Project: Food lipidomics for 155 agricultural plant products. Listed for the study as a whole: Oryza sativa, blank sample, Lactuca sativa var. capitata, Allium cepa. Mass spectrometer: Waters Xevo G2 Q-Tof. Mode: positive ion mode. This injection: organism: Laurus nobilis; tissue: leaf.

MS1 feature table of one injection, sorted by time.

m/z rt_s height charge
1071.870 554 8.4e2 -
1014.757 554 7.9e2 -
1004.941 554 5.3e2 -
139.125 554 4.6e2 -
1108.941 556 2.0e3 -
1019.858 556 1.7e3 -
1048.882 556 1.5e3 -
706.644 556 1.4e3 1
999.919 556 1.3e3 -
1123.932 556 1.0e3 -
1071.899 556 1.0e3 1
972.914 556 8.4e2 -
203.176 556 8.1e2 -
1082.962 556 5.4e2 -
1094.896 556 4.3e2 -
1053.898 556 3.9e2 -
878.821 558 2.7e3 -
879.814 558 1.9e3 -
1018.871 558 1.4e3 -
871.574 558 7.0e2 -
1064.878 558 6.3e2 -
410.386 558 5.4e2 -
921.882 559 7.4e2 -
171.144 559 5.8e2 -
597.536 559 5.1e2 -
815.732 559 4.6e2 -
920.897 561 7.2e2 -
916.814 561 6.8e2 -
427.373 561 4.5e2 -
736.684 562 2.0e3 1
708.660 562 8.5e2 -
1107.987 562 7.4e2 -
690.491 562 5.5e2 -
1378.222 562 5.2e2 -
723.678 562 5.2e2 -
257.228 562 4.9e2 -
943.846 564 1.7e3 -
735.682 564 1.4e3 -
917.831 564 1.4e3 -
846.798 564 1.0e3 -
945.829 564 6.7e2 -
149.134 564 5.3e2 -
189.163 564 5.1e2 -
205.193 564 5.0e2 -
177.163 564 3.9e2 -
155.118 564 3.8e2 -
904.823 566 2.5e3 1
149.025 566 8.3e2 -
833.791 566 6.1e2 -
407.358 566 4.6e2 -
1155.026 566 4.5e2 -
163.150 566 3.9e2 -
1003.921 568 8.1e2 -
407.367 568 7.7e2 -
873.819 568 7.1e2 -
271.241 568 5.2e2 -
946.858 568 5.2e2 1
1030.913 568 4.9e2 -
945.849 568 3.9e2 -
1005.923 570 8.7e2 -
919.636 570 7.6e2 -
909.659 570 6.7e2 -
1094.959 570 4.6e2 -
1105.991 571 2.0e3 -
981.847 571 1.6e3 -
1062.853 571 1.0e3 -
930.851 571 1.0e3 -
982.873 571 9.5e2 -
1094.989 571 9.3e2 -
1069.930 571 6.5e2 -
858.788 571 4.5e2 -
1054.001 571 4.2e2 -
1108.010 572 1.5e3 -
1110.001 572 1.1e3 -
1155.042 572 9.8e2 -
1084.020 572 6.6e2 -
846.784 572 5.8e2 -
231.210 572 4.8e2 -
1181.059 572 4.5e2 1
908.808 572 1.2e3 1
1070.004 572 7.4e2 -
844.809 572 5.8e2 -
1043.974 572 4.9e2 -
970.863 573 1.7e3 -
149.023 573 1.1e3 -
1009.895 573 7.8e2 -
892.820 573 5.4e2 -
1095.997 573 5.1e2 -
1154.831 573 4.4e2 -
125.106 573 8.8e2 -
611.550 573 4.3e2 -
1005.926 574 1.6e3 -
1087.852 574 9.2e2 -
1130.840 574 7.0e2 -
1135.918 574 6.7e2 -
816.742 574 6.7e2 -
1129.844 574 6.0e2 -
1030.931 574 5.2e2 -
846.773 574 4.7e2 -
872.575 574 4.2e2 -
